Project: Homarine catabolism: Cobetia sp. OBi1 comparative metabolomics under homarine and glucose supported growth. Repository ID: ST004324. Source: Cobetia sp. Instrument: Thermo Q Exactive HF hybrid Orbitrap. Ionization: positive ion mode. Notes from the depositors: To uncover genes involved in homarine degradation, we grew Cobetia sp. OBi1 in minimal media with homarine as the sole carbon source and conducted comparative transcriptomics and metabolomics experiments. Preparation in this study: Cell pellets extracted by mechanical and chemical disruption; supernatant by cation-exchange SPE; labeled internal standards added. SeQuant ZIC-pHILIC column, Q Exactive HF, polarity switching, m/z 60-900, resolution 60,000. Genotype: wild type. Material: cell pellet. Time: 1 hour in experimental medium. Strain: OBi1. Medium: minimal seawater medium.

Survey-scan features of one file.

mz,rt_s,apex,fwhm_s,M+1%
392.288,1188,8.3e3,16,-
259.148,1189,9.9e4,142,-
212.074,1189,3.8e4,20,-
272.143,1189,3.8e4,29,-
230.085,1189,2.3e4,7,-
318.112,1189,1.8e4,89,-
244.191,1189,1.4e4,205,-
223.945,1189,1.3e4,11,-
244.024,1189,1.3e4,11,-
180.894,1189,1.3e4,82,-
80.948,1189,1.2e4,40,-
75.094,1189,1.1e4,337,-
195.088,1189,1.0e4,7,-
198.017,1189,1.0e4,28,-
134.096,1189,9.8e3,45,-
128.082,1189,9.4e3,123,-
229.072,1189,9.0e3,34,-
152.082,1189,8.5e3,53,-
317.078,1190,1.0e4,92,-
252.940,1193,9.3e3,27,-
316.044,1195,9.4e3,32,-
144.081,1196,9.9e3,91,-
79.990,1196,9.2e3,96,-
178.058,1196,8.2e3,21,-
158.096,1197,8.8e3,54,-
268.893,1198,9.7e3,19,-
140.959,1199,2.9e4,363,-
273.960,1201,9.1e3,78,-
222.921,1202,1.2e4,205,-
278.903,1203,2.5e4,327,-
123.081,1203,8.8e3,94,-
392.288,1205,8.2e3,14,-
164.034,1205,8.1e3,14,-
164.930,1206,4.8e4,372,-
299.943,1206,2.3e4,181,-
124.004,1206,2.0e4,178,-
123.007,1206,1.8e4,172,-
242.907,1206,1.6e4,328,-
242.999,1213,1.1e4,370,-
219.989,1213,1.1e4,130,-
195.974,1213,8.2e3,10,-
140.107,1215,7.9e3,86,-
149.014,1216,2.8e4,475,-
137.980,1216,1.1e4,163,-
402.883,1219,7.7e3,25,-
165.030,1230,8.9e3,92,-
252.046,1231,1.4e4,89,-
73.085,1231,1.1e4,169,-
148.112,1231,9.1e3,95,-
244.024,1231,8.6e3,15,-
101.035,1231,8.2e3,21,-
277.098,1231,7.8e3,9,-
112.062,1232,9.0e4,22,-
120.056,1232,2.1e4,22,-
203.053,1232,1.7e4,173,-
85.051,1232,1.6e4,21,-
77.039,1232,8.9e3,42,-
114.559,1232,8.5e3,24,-
122.970,1233,1.8e4,171,-
316.044,1233,8.1e3,21,-
146.926,1234,1.4e4,218,-
129.957,1234,1.1e4,159,-
219.983,1234,9.6e3,92,-
144.081,1235,9.3e3,49,-
120.081,1235,8.7e3,32,-
300.977,1238,2.0e4,95,-
258.916,1239,8.3e3,127,-
298.910,1240,1.9e4,131,-
412.888,1240,8.6e3,22,-
143.082,1241,6.1e4,4,-
203.956,1241,2.9e4,211,-
223.955,1241,1.7e4,223,-
151.012,1241,1.5e4,352,-
250.892,1241,1.4e4,131,-
234.134,1241,8.7e3,28,-
100.025,1241,7.8e3,109,-
134.096,1242,8.7e3,42,-
234.918,1243,4.0e4,173,-
282.030,1243,9.3e3,44,-
101.060,1243,8.3e3,19,-
122.060,1243,8.2e3,23,-
153.033,1243,7.7e3,8,-
202.922,1244,2.3e4,130,-
278.995,1244,1.8e4,223,-
187.945,1244,1.6e4,151,-
274.936,1244,1.2e4,153,-
186.197,1244,8.4e3,38,-
117.114,1244,7.8e3,7,-
202.918,1245,2.0e4,187,-
292.908,1245,1.7e4,131,-
180.904,1245,1.1e4,371,-
224.100,1245,8.7e3,13,-
160.901,1248,1.5e4,216,-
197.009,1249,1.6e4,151,-
121.973,1249,1.6e4,159,-
274.994,1249,1.4e4,113,-
136.946,1249,1.3e4,150,-
221.024,1249,1.2e4,98,-
296.918,1249,1.1e4,175,-
468.855,1249,9.5e3,34,-
